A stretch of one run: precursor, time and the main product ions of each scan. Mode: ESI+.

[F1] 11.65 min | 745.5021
| m/z | rel. int. |
|---|---|
| 438.2816 | 6 |
| 497.3234 | 7 |
| 745.5050 | 100 |

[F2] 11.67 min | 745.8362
| m/z | rel. int. |
|---|---|
| 177.1014 | 5 |
| 381.2424 | 9 |
| 742.6061 | 6 |
| 743.5998 | 10 |
| 745.8421 | 100 |

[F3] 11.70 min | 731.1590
| m/z | rel. int. |
|---|---|
| 417.2663 | 7 |
| 504.3163 | 5 |
| 668.5639 | 5 |
| 669.5618 | 4 |
| 727.9749 | 5 |
| 728.4771 | 7 |
| 728.9924 | 9 |
| 731.1597 | 100 |

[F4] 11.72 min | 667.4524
| m/z | rel. int. |
|---|---|
| 87.0451 | 2 |
| 117.0910 | 2 |
| 232.1162 | 2 |
| 322.2050 | 2 |
| 331.2149 | 3 |
| 342.2212 | 2 |
| 351.2206 | 2 |
| 371.2454 | 3 |
| 380.2604 | 3 |
| 389.2555 | 4 |
| 409.2726 | 3 |
| 438.2875 | 5 |
| 447.2995 | 4 |
| 475.2867 | 2 |
| 481.3019 | 3 |
| 496.3269 | 4 |
| 496.8295 | 2 |
| 505.3349 | 2 |
| 554.3752 | 2 |
| 621.4340 | 3 |
| 664.4565 | 2 |
| 667.4541 | 100 |

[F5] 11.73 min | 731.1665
| m/z | rel. int. |
|---|---|
| 108.0839 | 5 |
| 175.1325 | 5 |
| 409.2676 | 4 |
| 475.3067 | 4 |
| 496.3321 | 4 |
| 621.4316 | 4 |
| 695.4720 | 4 |
| 727.4862 | 6 |
| 727.9727 | 4 |
| 728.4710 | 7 |
| 728.9728 | 4 |
| 731.1656 | 100 |

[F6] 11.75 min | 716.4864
| m/z | rel. int. |
|---|---|
| 366.2359 | 4 |
| 402.2593 | 4 |
| 419.2651 | 4 |
| 532.8013 | 4 |
| 696.5894 | 5 |
| 716.4887 | 100 |

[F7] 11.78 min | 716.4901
| m/z | rel. int. |
|---|---|
| 380.2518 | 7 |
| 389.2545 | 4 |
| 424.2697 | 5 |
| 647.5222 | 5 |
| 716.4883 | 100 |

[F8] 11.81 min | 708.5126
| m/z | rel. int. |
|---|---|
| 439.2068 | 10 |
| 495.2667 | 70 |
| 496.2706 | 23 |
| 497.2628 | 4 |
| 551.3306 | 97 |
| 552.3359 | 41 |
| 553.3364 | 6 |
| 607.3922 | 100 |
| 608.3960 | 52 |
| 609.3916 | 7 |
| 663.4561 | 88 |
| 664.4593 | 55 |
| 665.4677 | 10 |
| 708.5179 | 6 |

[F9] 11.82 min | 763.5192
| m/z | rel. int. |
|---|---|
| 101.0721 | 100 |

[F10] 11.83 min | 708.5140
| m/z | rel. int. |
|---|---|
| 439.2061 | 15 |
| 495.2684 | 63 |
| 496.2713 | 21 |
| 497.2757 | 6 |
| 551.3317 | 98 |
| 552.3347 | 38 |
| 553.3382 | 11 |
| 607.3938 | 100 |
| 608.3989 | 36 |
| 609.3974 | 9 |
| 663.4570 | 69 |
| 664.4592 | 43 |
| 665.4553 | 9 |
| 708.5104 | 5 |

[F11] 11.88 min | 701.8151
| m/z | rel. int. |
|---|---|
| 680.5958 | 10 |
| 681.6044 | 7 |
| 698.4520 | 4 |
| 698.5688 | 4 |
| 698.6058 | 6 |
| 698.9559 | 4 |
| 699.6124 | 8 |
| 701.8135 | 100 |

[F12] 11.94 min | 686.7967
| m/z | rel. int. |
|---|---|
| 99.0821 | 3 |
| 175.1341 | 4 |
| 351.2292 | 2 |
| 380.2476 | 2 |
| 394.2468 | 2 |
| 409.7793 | 3 |
| 417.2416 | 3 |
| 438.7938 | 2 |
| 447.2951 | 3 |
| 467.3163 | 2 |
| 496.3371 | 4 |
| 510.3261 | 2 |
| 533.3284 | 2 |
| 554.3737 | 2 |
| 563.3760 | 4 |
| 568.3688 | 2 |
| 597.3934 | 2 |
| 621.3977 | 3 |
| 670.7864 | 3 |
| 671.1161 | 4 |
| 671.4491 | 2 |
| 679.4672 | 3 |
| 684.4611 | 3 |
| 686.7994 | 100 |

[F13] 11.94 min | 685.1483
| m/z | rel. int. |
|---|---|
| 99.0803 | 36 |
| 244.1671 | 54 |
| 313.2100 | 39 |
| 331.2043 | 35 |
| 380.2462 | 44 |
| 389.2480 | 55 |
| 409.2695 | 38 |
| 417.2413 | 38 |
| 438.2843 | 48 |
| 505.3395 | 74 |
| 539.3547 | 38 |
| 621.4161 | 36 |
| 670.7967 | 50 |
| 671.1235 | 35 |
| 679.4572 | 34 |
| 681.6031 | 89 |
| 682.6072 | 100 |
| 683.1307 | 45 |
| 683.4503 | 57 |

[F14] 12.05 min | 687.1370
| m/z | rel. int. |
|---|---|
| 186.1315 | 1 |
| 331.2068 | 1 |
| 342.2242 | 1 |
| 351.2280 | 1 |
| 371.2353 | 1 |
| 380.2453 | 2 |
| 389.2500 | 2 |
| 409.2699 | 2 |
| 409.7702 | 1 |
| 433.3067 | 3 |
| 438.2920 | 4 |
| 438.7896 | 2 |
| 447.2959 | 2 |
| 448.2915 | 2 |
| 467.3053 | 4 |
| 467.8044 | 1 |
| 496.3268 | 3 |
| 496.8256 | 1 |
| 505.3335 | 2 |
| 525.3456 | 1 |
| 554.3729 | 2 |
| 563.3734 | 2 |
| 583.4039 | 2 |
| 621.4188 | 2 |
| 679.4576 | 2 |
| 685.4372 | 18 |
| 685.5956 | 1 |
| 687.1345 | 100 |

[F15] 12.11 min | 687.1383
| m/z | rel. int. |
|---|---|
| 157.1131 | 3 |
| 175.1342 | 2 |
| 389.2532 | 2 |
| 438.2878 | 8 |
| 447.2902 | 6 |
| 467.3145 | 3 |
| 467.8037 | 2 |
| 496.3375 | 3 |
| 505.3411 | 2 |
| 563.3788 | 3 |
| 612.4163 | 2 |
| 621.4106 | 2 |
| 679.4670 | 4 |
| 684.4496 | 3 |
| 685.3740 | 3 |
| 685.4423 | 15 |
| 685.5543 | 2 |
| 687.1348 | 100 |

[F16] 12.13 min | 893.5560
| m/z | rel. int. |
|---|---|
| 539.2441 | 100 |
| 540.2430 | 34 |
| 541.2485 | 6 |
| 614.2499 | 5 |
| 615.2577 | 27 |
| 616.2633 | 10 |
| 893.5593 | 32 |

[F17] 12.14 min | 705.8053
| m/z | rel. int. |
|---|---|
| 165.0920 | 7 |
| 394.2335 | 5 |
| 423.7574 | 6 |
| 452.2903 | 11 |
| 510.3269 | 8 |
| 533.3336 | 6 |
| 568.8715 | 7 |
| 690.4634 | 7 |
| 703.9744 | 8 |
| 705.8036 | 100 |

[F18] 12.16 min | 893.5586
| m/z | rel. int. |
|---|---|
| 539.2438 | 100 |
| 540.2444 | 35 |
| 541.2499 | 6 |
| 583.2285 | 4 |
| 615.2596 | 28 |
| 616.2642 | 9 |
| 893.5543 | 35 |

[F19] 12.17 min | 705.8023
| m/z | rel. int. |
|---|---|
| 87.0458 | 8 |
| 408.7675 | 5 |
| 423.2661 | 8 |
| 438.2857 | 6 |
| 452.2875 | 7 |
| 510.3281 | 5 |
| 533.3305 | 6 |
| 539.3518 | 6 |
| 687.4749 | 6 |
| 705.8027 | 100 |

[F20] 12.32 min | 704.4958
| m/z | rel. int. |
|---|---|
| 313.1888 | 30 |
| 351.2216 | 35 |
| 371.2360 | 33 |
| 380.2427 | 54 |
| 389.2553 | 49 |
| 409.2668 | 55 |
| 409.7701 | 35 |
| 438.2878 | 100 |
| 447.2924 | 54 |
| 467.3082 | 86 |
| 495.2669 | 34 |
| 496.3474 | 51 |
| 505.3413 | 38 |
| 506.3364 | 31 |
| 525.3441 | 46 |
| 621.4148 | 55 |
| 679.4604 | 51 |
| 680.4579 | 36 |
| 701.4813 | 39 |

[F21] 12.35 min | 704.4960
| m/z | rel. int. |
|---|---|
| 331.2130 | 41 |
| 371.2410 | 50 |
| 389.2548 | 74 |
| 409.2720 | 47 |
| 438.2949 | 78 |
| 438.7894 | 37 |
| 467.3002 | 38 |
| 496.3282 | 56 |
| 505.3371 | 63 |
| 525.3486 | 56 |
| 554.3760 | 48 |
| 554.8705 | 32 |
| 563.3826 | 48 |
| 679.4723 | 100 |
| 701.4622 | 38 |
| 701.5867 | 35 |

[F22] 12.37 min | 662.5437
| m/z | rel. int. |
|---|---|
| 99.0821 | 12 |
| 355.2819 | 12 |
| 383.3187 | 26 |
| 405.2964 | 20 |
| 411.3471 | 13 |
| 523.4740 | 27 |
| 662.5428 | 100 |

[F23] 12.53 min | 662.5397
| m/z | rel. int. |
|---|---|
| 83.0868 | 11 |
| 383.3167 | 58 |
| 384.3201 | 10 |
| 405.2975 | 27 |
| 551.5025 | 26 |
| 573.4876 | 22 |
| 662.5468 | 100 |

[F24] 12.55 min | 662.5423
| m/z | rel. int. |
|---|---|
| 383.3171 | 42 |
| 384.3196 | 15 |
| 405.3019 | 27 |
| 551.5043 | 39 |
| 552.5047 | 15 |
| 573.4840 | 8 |
| 574.4849 | 8 |
| 662.5430 | 100 |

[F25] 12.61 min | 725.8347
| m/z | rel. int. |
|---|---|
| 383.3136 | 9 |
| 409.2604 | 5 |
| 505.3351 | 5 |
| 661.5367 | 21 |
| 662.5349 | 7 |
| 674.5515 | 6 |
| 685.4434 | 12 |
| 725.8303 | 100 |

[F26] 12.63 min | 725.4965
| m/z | rel. int. |
|---|---|
| 256.2209 | 6 |
| 409.2763 | 6 |
| 438.2822 | 8 |
| 438.7924 | 7 |
| 554.3750 | 7 |
| 661.5398 | 20 |
| 662.5457 | 6 |
| 685.4320 | 12 |
| 725.4963 | 100 |

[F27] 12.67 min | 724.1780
| m/z | rel. int. |
|---|---|
| 175.1362 | 64 |
| 176.1126 | 83 |
| 351.2149 | 63 |
| 409.2615 | 96 |
| 438.2883 | 73 |
| 438.7940 | 63 |
| 467.8143 | 71 |
| 685.4374 | 94 |
| 721.4901 | 100 |

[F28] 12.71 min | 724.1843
| m/z | rel. int. |
|---|---|
| 438.2910 | 100 |
| 496.3371 | 65 |
| 505.3431 | 100 |
| 554.3762 | 96 |
| 563.3810 | 64 |
| 621.4221 | 72 |
| 685.4451 | 77 |
| 721.1675 | 74 |

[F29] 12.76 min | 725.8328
| m/z | rel. int. |
|---|---|
| 117.0918 | 2 |
| 380.2504 | 4 |
| 380.7512 | 3 |
| 438.2867 | 4 |
| 447.2911 | 4 |
| 496.8243 | 4 |
| 505.3331 | 3 |
| 563.3806 | 3 |
| 583.8914 | 3 |
| 621.4230 | 4 |
| 679.4557 | 3 |
| 685.4362 | 3 |
| 686.4476 | 3 |
| 725.8320 | 100 |

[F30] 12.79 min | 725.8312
| m/z | rel. int. |
|---|---|
| 389.2435 | 3 |
| 438.2831 | 5 |
| 467.2999 | 4 |
| 496.3287 | 5 |
| 496.8279 | 3 |
| 554.3735 | 4 |
| 674.5540 | 3 |
| 685.4413 | 6 |
| 725.8298 | 100 |

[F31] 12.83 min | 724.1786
| m/z | rel. int. |
|---|---|
| 389.2516 | 34 |
| 409.2714 | 48 |
| 674.5443 | 38 |
| 685.4296 | 100 |
| 686.4375 | 36 |

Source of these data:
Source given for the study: food metagenome
Acquired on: maXis
Run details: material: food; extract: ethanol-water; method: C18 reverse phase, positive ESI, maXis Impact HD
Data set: GFOP - Food - Plate1-26;28
